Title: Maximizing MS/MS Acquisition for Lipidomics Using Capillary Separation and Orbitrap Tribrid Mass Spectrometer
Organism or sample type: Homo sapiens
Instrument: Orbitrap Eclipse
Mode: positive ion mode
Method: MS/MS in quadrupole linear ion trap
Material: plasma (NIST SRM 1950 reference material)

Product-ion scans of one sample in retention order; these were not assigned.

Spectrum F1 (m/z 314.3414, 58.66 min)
strong (>30%): 91.020 92.077 148.999 225.184
medium (5-30%): 56.965 81.006 98.997 149.973
weak (<5%): 68.968 79.087 226.065

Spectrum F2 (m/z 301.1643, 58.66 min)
strong (>30%): 54.937 57.020 113.094 126.099 133.067 159.099 211.003 213.222 216.041 241.969 255.127 282.983
medium (5-30%): 111.005 260.246

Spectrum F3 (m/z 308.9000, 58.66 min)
strong (>30%): 58.982
medium (5-30%): 56.946 117.054 123.099
weak (<5%): 90.944 94.950 115.044 209.207 218.917 235.106 291.038

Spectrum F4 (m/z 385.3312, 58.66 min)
strong (>30%): 221.004 225.083 239.030
medium (5-30%): 73.021 91.017 99.026 148.969 167.042 227.067 281.067 295.134 299.168 313.349
weak (<5%): 243.882

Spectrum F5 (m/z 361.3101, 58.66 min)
strong (>30%): 84.918 109.081 122.947 128.888 151.194 163.114 164.190 185.017 190.853
medium (5-30%): 83.063 100.066 121.020 325.128 342.939

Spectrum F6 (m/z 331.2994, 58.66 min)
strong (>30%): 99.059
medium (5-30%): 54.975 56.912 71.004 90.994 92.017 95.116 107.992 109.043 175.133 176.830 229.011 259.215 270.992

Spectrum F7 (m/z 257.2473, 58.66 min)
strong (>30%): 56.979 99.125 101.072 111.094 128.983 147.081 148.997 160.934 175.107 187.019 189.132 203.091 214.847 240.883

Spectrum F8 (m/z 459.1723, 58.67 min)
strong (>30%): 91.029 149.049 166.996 167.928 221.125 222.170 225.085 226.109 239.056 240.145 298.920 299.949
medium (5-30%): 150.005 296.025

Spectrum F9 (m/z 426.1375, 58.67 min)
strong (>30%): 228.975 270.992
medium (5-30%): 100.023 129.083 201.976 210.175 211.184 212.025 243.802 289.094 329.393 342.135 348.966 409.195

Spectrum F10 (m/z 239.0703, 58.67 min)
strong (>30%): 44.917 56.934 73.053 89.018 91.050 105.020 221.115
medium (5-30%): 58.953 68.945 109.032 121.056 123.001 148.927 163.078

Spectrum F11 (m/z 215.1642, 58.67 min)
strong (>30%): 121.058
medium (5-30%): 54.949 72.957 83.070 95.099 96.976 100.046 109.126 111.147 123.084 127.135 145.083 167.963 180.050

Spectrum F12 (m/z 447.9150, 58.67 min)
strong (>30%): 72.973 91.078 98.868 208.902 210.881 361.173 361.930
medium (5-30%): 148.972 167.140 320.792 341.745 360.020 360.709 431.008

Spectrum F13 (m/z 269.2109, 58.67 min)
strong (>30%): 98.988
medium (5-30%): 54.963 56.956 68.957 81.071 83.046
weak (<5%): 70.954 109.056 125.090 212.999

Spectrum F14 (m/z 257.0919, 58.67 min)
strong (>30%): 56.954 71.033 95.107 107.992 135.998 142.089
medium (5-30%): 54.977 67.021 80.999 83.103 89.105 109.134 120.969 183.029

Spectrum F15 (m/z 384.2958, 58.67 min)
strong (>30%): 56.987 58.944 117.002 366.282
medium (5-30%): 69.029 71.083 83.095 85.007 110.894 175.040 250.181 262.865 280.165 327.789

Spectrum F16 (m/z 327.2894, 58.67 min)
strong (>30%): 98.949
medium (5-30%): 56.950 95.071 152.938 171.105 174.955 229.044 233.030 250.932
weak (<5%): 67.008 85.043 136.904 151.990 308.926

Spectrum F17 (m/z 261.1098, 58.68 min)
strong (>30%): 83.012 97.077 108.998 115.133 149.002 155.146 159.050 160.154 187.073 187.986 215.893 219.236 233.842 243.182

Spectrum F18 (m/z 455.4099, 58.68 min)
strong (>30%): 96.961 148.894 210.119 227.906 231.229 233.155 254.166 274.945 279.290 315.199 328.050 363.360 375.422 395.026

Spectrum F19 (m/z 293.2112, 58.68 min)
strong (>30%): 101.013
medium (5-30%): 56.949 59.003 95.057 123.076 148.983 173.103 201.936 209.074 237.242
weak (<5%): 175.039 191.162 193.195 235.152

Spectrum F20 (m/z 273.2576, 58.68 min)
strong (>30%): 56.936 68.914 83.066 97.074 99.093 163.092 198.903 212.976 215.044 227.175 230.977 245.196 254.889 255.297

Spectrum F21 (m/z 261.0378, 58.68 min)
strong (>30%): 58.963 81.103 101.052 113.036 122.999 161.004 162.925 179.087 217.034 221.073 245.176
medium (5-30%): 144.987 226.952 235.126

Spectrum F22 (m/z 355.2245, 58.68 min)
strong (>30%): 73.024 91.030 284.987
medium (5-30%): 269.001
weak (<5%): 75.018 86.915 93.047 303.069

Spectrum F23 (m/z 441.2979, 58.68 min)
strong (>30%): 58.909 99.017 99.957 229.107 353.088
medium (5-30%): 84.009 206.138 322.946 352.234 352.732 354.711 368.834 389.130 424.416

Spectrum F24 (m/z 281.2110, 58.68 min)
strong (>30%): 72.977 91.088 264.801 265.135 266.966
medium (5-30%): 56.921 69.026 83.107 84.884 95.081 123.028 137.065 148.854 150.884

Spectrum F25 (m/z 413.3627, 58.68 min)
strong (>30%): 70.049 71.060 74.004 125.072 172.041 189.111 230.080 245.105 301.030 302.209 312.083 333.170 353.091 354.368

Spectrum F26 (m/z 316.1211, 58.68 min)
strong (>30%): 54.922 56.990 91.017 121.047 138.932 140.065 203.043 204.102 216.189
medium (5-30%): 71.078 91.939 97.013 159.168 228.156

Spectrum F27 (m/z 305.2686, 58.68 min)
strong (>30%): 69.035 111.047 112.154 151.131 164.054 217.096
medium (5-30%): 56.985 107.048 113.100 122.972 147.110 245.104 259.252 287.205

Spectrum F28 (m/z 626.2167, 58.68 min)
strong (>30%): 149.051 221.004 223.050 225.047 227.046 239.052 239.974 241.010 295.157 297.084 299.100 300.985 371.042
medium (5-30%): 225.920

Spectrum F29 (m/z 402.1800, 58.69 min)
strong (>30%): 98.911 222.023 224.941 225.972 296.195
medium (5-30%): 99.998 149.017 171.094 221.141 239.129 240.092 295.147 300.015 314.107

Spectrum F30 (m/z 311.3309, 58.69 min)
strong (>30%): 221.102 224.953 239.116
medium (5-30%): 57.052 72.966 85.114 91.030 97.120 226.980
weak (<5%): 69.014 70.935 83.030 148.859 293.102

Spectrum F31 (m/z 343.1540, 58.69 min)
strong (>30%): 72.980 91.032 92.925 104.936 163.012 202.094 219.950
medium (5-30%): 75.029 92.019 100.972 114.990 325.101 326.802 327.320

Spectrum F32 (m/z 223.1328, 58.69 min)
strong (>30%): 149.001
medium (5-30%): 73.032 75.004 91.096 93.027 177.024 209.003
weak (<5%): 56.932 73.976 81.008 109.103 121.061 123.061 205.108

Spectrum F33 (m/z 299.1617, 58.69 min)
strong (>30%): 56.992 253.128 281.103 283.058
medium (5-30%): 54.962 69.058 70.943 84.966 95.102 121.096 212.846 226.993 267.161 285.021

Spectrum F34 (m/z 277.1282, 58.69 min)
strong (>30%): 157.025 235.211
medium (5-30%): 55.022 56.932 133.062 135.073 137.166 159.026 160.942 177.073 179.089 217.062 221.119 259.038

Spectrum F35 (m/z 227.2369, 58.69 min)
strong (>30%): 54.956 83.069
medium (5-30%): 73.014
weak (<5%): 56.963 69.034 95.012 107.083 121.025

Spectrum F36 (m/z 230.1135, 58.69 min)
strong (>30%): 88.005 88.965 100.007 101.046 108.105 109.033 114.033 115.051 116.068 148.019 193.934 202.052 211.928
medium (5-30%): 120.967

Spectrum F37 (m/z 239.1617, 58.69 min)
strong (>30%): 56.931 73.048 91.083 221.830 222.182
medium (5-30%): 96.102 98.862 105.094 106.128 156.059 158.005 184.016 210.924 212.247

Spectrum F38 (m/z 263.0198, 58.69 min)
strong (>30%): 57.004 80.979 94.987 109.143 123.165 145.000 160.944 163.035 189.128 203.169 206.928 216.866 221.052 245.088

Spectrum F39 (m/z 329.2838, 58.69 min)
strong (>30%): 98.970
medium (5-30%): 174.985 176.949 220.935 222.021 240.051
weak (<5%): 128.960 132.933 139.004 187.137 225.037 226.038 239.116 269.179

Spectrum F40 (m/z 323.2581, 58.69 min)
strong (>30%): 56.938 82.874 97.001 108.869 111.090 120.955 123.067 149.064 152.947 167.149 179.044 213.176 277.184 305.327

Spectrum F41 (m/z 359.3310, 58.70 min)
strong (>30%): 99.054 99.975
medium (5-30%): 270.186
weak (<5%): 72.948 91.096 177.113 226.116 340.910

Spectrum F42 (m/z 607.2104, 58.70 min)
strong (>30%): 73.024 220.936 222.044 225.106 225.971 227.035 239.097 240.011 300.011 449.292
medium (5-30%): 182.144 299.179 449.676 583.372

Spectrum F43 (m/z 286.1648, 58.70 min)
strong (>30%): 56.955 71.025 144.984 160.856 162.923 216.850 218.898
medium (5-30%): 82.992 173.037 178.943 222.982 244.992 262.940 269.910

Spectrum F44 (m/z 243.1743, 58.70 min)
strong (>30%): 56.977 80.928 83.029 88.120 112.884 116.887 123.064 149.084 156.822 169.033 171.167 187.105 197.048 225.158

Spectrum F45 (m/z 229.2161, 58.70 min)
strong (>30%): 100.027 108.002
medium (5-30%): 54.940 56.950 69.007 83.031 88.036 95.054 115.043
weak (<5%): 73.049 80.951 97.023 109.055 150.936

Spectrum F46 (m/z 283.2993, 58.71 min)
strong (>30%): 142.091
medium (5-30%): 54.927

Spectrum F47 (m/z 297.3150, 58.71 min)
strong (>30%): 54.940 81.015 225.069 227.009
medium (5-30%): 57.006 68.958 70.996 73.000 90.979 92.995 226.113 229.014 281.144 282.869

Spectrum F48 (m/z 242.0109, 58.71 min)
strong (>30%): 85.897 114.059 125.913 157.985 159.929 175.880 213.800 216.132
medium (5-30%): 88.053 92.055 105.109 111.059 114.986 225.226

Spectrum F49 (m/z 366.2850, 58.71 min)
strong (>30%): 56.958 58.990 88.021 100.967
medium (5-30%): 98.972 115.132 142.077 198.801 203.027 230.060 307.166 330.214 331.100 348.020

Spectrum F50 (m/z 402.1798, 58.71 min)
strong (>30%): 56.959 71.038 149.015 167.080 222.057 225.842 227.036 228.189 240.118 297.136 297.898 301.782 302.138 387.151

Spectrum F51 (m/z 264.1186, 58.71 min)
strong (>30%): 204.022 222.018
medium (5-30%): 100.937 148.898 163.129 187.058 188.122 189.989 202.185 208.055 218.052 237.063 246.153
weak (<5%): 106.078

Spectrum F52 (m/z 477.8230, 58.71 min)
strong (>30%): 90.916 223.216 224.156 224.893 227.053 238.885 241.004 296.143 297.953 299.973 301.016 301.909 355.992 371.949

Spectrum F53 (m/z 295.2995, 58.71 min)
strong (>30%): 225.029
medium (5-30%): 73.048 91.007 226.938
weak (<5%): 57.038 228.942

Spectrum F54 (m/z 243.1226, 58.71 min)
strong (>30%): 54.895 56.968 112.938 119.088 145.120 183.169 187.150 201.989
medium (5-30%): 67.075 94.941 151.106 196.945 214.998 225.013

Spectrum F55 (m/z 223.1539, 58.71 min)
strong (>30%): 148.994
medium (5-30%): 73.056 75.005 91.060 93.022 177.094 209.002
weak (<5%): 55.034 56.898 80.951 92.124 95.114 135.138 205.000

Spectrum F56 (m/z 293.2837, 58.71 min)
strong (>30%): 100.993
medium (5-30%): 56.918 58.938 68.937 123.045 148.910 165.114 221.943 232.979
weak (<5%): 95.128 135.149 163.077 177.152 236.953

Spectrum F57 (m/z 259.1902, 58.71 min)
strong (>30%): 111.035 113.137
medium (5-30%): 58.061 93.950 95.004 98.958 112.083 141.013 147.156 151.148 178.902 203.987 214.017 225.157

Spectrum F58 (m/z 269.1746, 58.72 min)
strong (>30%): 99.015
medium (5-30%): 54.933 56.928 81.029 83.003
weak (<5%): 68.963 122.970 125.026 129.040 153.111 181.165 213.053

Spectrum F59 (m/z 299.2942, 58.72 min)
strong (>30%): 56.924 281.078 283.068
medium (5-30%): 54.903 68.988 70.970 83.035 91.078 95.087 97.040 98.943 146.982 229.217 239.207

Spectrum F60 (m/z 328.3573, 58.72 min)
strong (>30%): 221.059 239.038
medium (5-30%): 56.993 70.973 80.938 90.918 98.951 111.095 224.939 227.110 234.032 238.264
weak (<5%): 68.923 282.244
